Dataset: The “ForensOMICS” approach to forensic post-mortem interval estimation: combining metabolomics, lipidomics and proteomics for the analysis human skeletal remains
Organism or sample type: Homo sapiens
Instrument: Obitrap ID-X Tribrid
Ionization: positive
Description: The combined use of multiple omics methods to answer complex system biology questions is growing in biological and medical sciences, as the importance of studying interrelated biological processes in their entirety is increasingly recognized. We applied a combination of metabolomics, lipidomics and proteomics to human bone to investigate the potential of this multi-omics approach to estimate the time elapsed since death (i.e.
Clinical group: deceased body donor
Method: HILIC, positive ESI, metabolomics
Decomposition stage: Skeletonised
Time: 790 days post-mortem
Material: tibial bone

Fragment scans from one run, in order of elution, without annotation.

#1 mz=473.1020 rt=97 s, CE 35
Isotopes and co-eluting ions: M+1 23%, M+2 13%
116.052 344
128.143 48
172.115 490
174.111 23
249.066 61
288.032 62
305.129 61
361.191 171
417.254 103
473.101 999

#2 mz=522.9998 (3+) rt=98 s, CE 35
133.085 971
173.457 999
173.467 575
177.112 340
221.138 315
414.554 202
506.446 225
615.406 194
848.454 227
1543.864 215

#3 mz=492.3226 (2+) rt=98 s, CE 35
173.459 43
251.046 248
307.108 451
363.171 999
419.234 533
447.402 50
475.296 529

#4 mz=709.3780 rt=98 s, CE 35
383.143 165
384.147 166
439.206 211
440.209 282
495.269 327
496.272 646
551.331 122
552.335 348
608.397 525
664.461 999

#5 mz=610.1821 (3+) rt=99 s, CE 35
173.464 106
239.094 273
285.009 241
285.278 152
299.061 237
343.320 163
355.069 999
418.995 117
593.497 182
610.182 485

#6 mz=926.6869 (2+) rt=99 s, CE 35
173.459 999
173.469 143
175.132 77
201.998 76
295.674 72
348.039 72
381.078 71
431.116 77
697.291 86
1591.194 90

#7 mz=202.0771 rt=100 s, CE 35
62.002 27
63.066 27
66.031 26
83.022 25
202.077 999

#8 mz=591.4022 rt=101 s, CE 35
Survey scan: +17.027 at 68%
89.059 836
125.851 798
141.861 748
201.952 780
266.854 963
292.836 908
395.456 999

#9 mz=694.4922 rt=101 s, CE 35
87.044 473
89.059 442
97.959 356
117.090 431
142.069 397
495.262 798
496.252 334
586.412 338
609.617 396
663.452 999

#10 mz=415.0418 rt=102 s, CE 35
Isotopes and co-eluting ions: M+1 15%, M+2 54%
88.021 136
116.052 598
128.143 44
172.115 323
229.972 128
286.034 38
415.041 999

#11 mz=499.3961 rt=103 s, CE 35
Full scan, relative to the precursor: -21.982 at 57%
69.918 491
133.101 999
135.945 515
171.100 624
189.111 424
202.245 389
446.756 433

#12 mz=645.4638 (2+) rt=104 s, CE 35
173.464 208
346.240 56
647.452 999
647.499 594

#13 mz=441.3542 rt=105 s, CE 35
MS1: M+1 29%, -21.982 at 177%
69.069 483
78.895 292
117.091 352
143.070 999
161.080 531

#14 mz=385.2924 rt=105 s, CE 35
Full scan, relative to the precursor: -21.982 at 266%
108.984 36
116.015 35
128.985 38
254.246 43
324.325 78
385.292 999

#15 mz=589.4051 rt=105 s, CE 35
101.940 105
128.028 75
164.167 88
232.137 83
283.941 81
358.743 87
363.965 85
441.756 83
551.203 82
589.397 999

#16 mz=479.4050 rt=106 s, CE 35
73.902 316
74.998 288
89.059 999
133.085 753
155.105 329
197.078 592
413.148 338
442.218 354

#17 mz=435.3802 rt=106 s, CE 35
73.089 370
89.059 999
98.101 487
108.973 330
110.122 389
110.965 346
155.030 400
207.783 395
353.860 369

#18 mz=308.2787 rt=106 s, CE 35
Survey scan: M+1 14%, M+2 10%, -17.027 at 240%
69.070 999
83.085 828
85.101 667
98.099 766
101.059 980
153.100 686
273.142 620

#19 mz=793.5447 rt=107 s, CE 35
133.085 816
133.830 765
162.057 785
639.802 999

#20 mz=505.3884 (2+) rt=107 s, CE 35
133.085 999
177.111 440
199.124 170
221.138 307
362.222 347
362.723 108
503.306 160
547.332 141
591.358 146
635.385 104

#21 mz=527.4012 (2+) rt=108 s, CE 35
117.090 119
133.085 999
177.111 512
199.125 199
221.138 347
384.236 330
510.408 203
518.889 146
547.332 141
635.384 120

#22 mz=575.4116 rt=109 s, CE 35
133.855 21
190.243 21
196.858 23
367.718 22
394.441 22
454.866 22
492.269 24
517.676 25
558.179 23
575.411 999

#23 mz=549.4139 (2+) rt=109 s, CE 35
133.085 999
173.459 405
177.111 613
199.124 170
221.138 516
243.151 184
341.341 212
406.248 418
540.902 228
679.411 180

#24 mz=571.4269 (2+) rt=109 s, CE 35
117.090 136
133.085 999
173.459 139
177.111 596
221.138 374
341.341 122
428.260 204
554.432 134
652.409 123
696.435 109

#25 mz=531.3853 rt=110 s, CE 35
99.917 42
133.100 141
134.104 59
171.100 43
337.667 39
489.097 53
510.306 44
531.385 999

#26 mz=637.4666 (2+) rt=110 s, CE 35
117.090 139
133.085 999
177.111 489
199.124 114
221.138 264
341.341 132
628.954 113
629.455 122
637.468 103
784.490 97

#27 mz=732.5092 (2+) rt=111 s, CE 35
131.070 119
133.085 999
173.462 215
177.111 268
283.173 75
431.468 82
547.331 787
715.518 501
922.702 74
1360.944 109

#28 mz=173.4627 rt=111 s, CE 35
59.049 999
71.102 741
82.091 757
123.111 771

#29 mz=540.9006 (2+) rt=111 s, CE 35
133.085 999
173.455 323
173.464 843
177.111 438
241.215 507
255.232 161
327.200 853
523.381 327
523.419 473
524.423 146

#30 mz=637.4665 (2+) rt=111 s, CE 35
133.085 999
134.089 264
173.462 447
177.111 399
178.115 158
221.137 213
630.458 189
638.970 189
995.750 153
1083.802 149
